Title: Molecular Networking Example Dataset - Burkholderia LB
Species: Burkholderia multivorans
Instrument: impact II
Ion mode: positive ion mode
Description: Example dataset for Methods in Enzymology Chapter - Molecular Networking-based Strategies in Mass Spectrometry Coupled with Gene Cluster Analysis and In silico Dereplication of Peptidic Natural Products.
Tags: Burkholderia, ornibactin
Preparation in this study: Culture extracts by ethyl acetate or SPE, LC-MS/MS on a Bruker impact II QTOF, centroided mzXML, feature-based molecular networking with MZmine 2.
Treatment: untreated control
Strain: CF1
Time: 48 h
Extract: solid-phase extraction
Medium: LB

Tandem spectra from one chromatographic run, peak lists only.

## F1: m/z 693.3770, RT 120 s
High (above 33% of base peak): 693.3776
Mid (8-33%): 465.2307	334.2081	247.1765	229.1555	131.0812	86.0597
Low (below 8%): 219.0603	184.1414

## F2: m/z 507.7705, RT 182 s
High (above 33% of base peak): 507.7708	314.1701	217.1176	70.0646
Mid (8-33%): 498.7657	474.2100	399.7156	363.1771	346.1513	266.1244	155.0922	110.0707
Low (below 8%): 491.2361	476.2623	446.2144	351.1891	328.1427	249.0975	246.1212	237.1161	235.1185	208.1073	199.1069	191.0808	183.1490	181.0963	126.0545	86.0959

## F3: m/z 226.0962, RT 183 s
High (above 33% of base peak): 181.0963
Mid (8-33%): 144.0438	125.0701
Low (below 8%): 109.0391	70.0644

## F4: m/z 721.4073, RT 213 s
High (above 33% of base peak): 721.4088
Mid (8-33%): 449.2342	360.1945	318.2132	231.1808	229.1547	98.0595
Low (below 8%): 361.1969	273.1816	244.0923	219.0617	200.1389	131.0807

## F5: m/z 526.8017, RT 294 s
High (above 33% of base peak): 229.1539	155.0806	70.0645
Mid (8-33%): 383.2273	286.1756	245.1272	183.1483	127.0859	120.0799
Low (below 8%): 526.8008	525.2719	474.2795	424.7448	337.2216	169.1334	106.0489

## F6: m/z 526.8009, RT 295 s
High (above 33% of base peak): 229.1538	155.0807	70.0646
Mid (8-33%): 383.2285	286.1754	245.1282	127.0860	120.0803
Low (below 8%): 474.2835	424.7460	337.2229	270.1442	240.1709	215.1380	211.1437	183.1483	169.1324	106.0491

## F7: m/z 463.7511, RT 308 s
High (above 33% of base peak): 245.1127	70.0645
Mid (8-33%): 342.1801	217.1330	197.1278	120.0802
Low (below 8%): 463.7539	455.2635	427.2703	373.1723	294.1817	227.1026	169.1330	148.0601	126.0545	101.0704	84.0439

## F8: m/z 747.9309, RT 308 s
High (above 33% of base peak): 530.2965	229.1541
Mid (8-33%): 302.1505	230.1574	155.0809
Low (below 8%): 491.2316	489.2347	409.2430	399.2010	383.2274	376.2229	326.1700	308.1967	263.1392	245.1275	215.1389	211.1444	183.1484	120.0799	70.0647

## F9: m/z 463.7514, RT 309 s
High (above 33% of base peak): 245.1130	70.0648
Mid (8-33%): 342.1809	217.1335	197.1283	120.0803
Low (below 8%): 463.7535	455.2659	427.2704	358.2127	294.1799	227.1025	169.1328	148.0608	101.0704	84.0442

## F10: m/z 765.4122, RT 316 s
High (above 33% of base peak): 765.4131	530.2966	229.1543
Mid (8-33%): 362.2180	275.1860	244.1289	155.0810
Low (below 8%): 747.4033	649.3193	594.3253	493.2404	491.2347	473.2225	440.2497	399.2023	376.2224	365.2179	337.2228	310.2116	302.1498	246.1277	230.1583	213.1596	211.1433	183.1490	159.0909	127.0861	70.0646

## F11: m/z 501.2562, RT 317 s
High (above 33% of base peak): 230.1133	70.0648
Mid (8-33%): 213.0866	155.0810
Low (below 8%): 501.2637	337.2243	261.1241	245.1276	217.1338	183.1490	133.0607	120.0801	86.0965

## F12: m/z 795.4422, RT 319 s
High (above 33% of base peak): 530.2974	229.1545
Mid (8-33%): 302.1498	230.1574	155.0812
Low (below 8%): 399.2018	376.2234	274.1550	70.0651
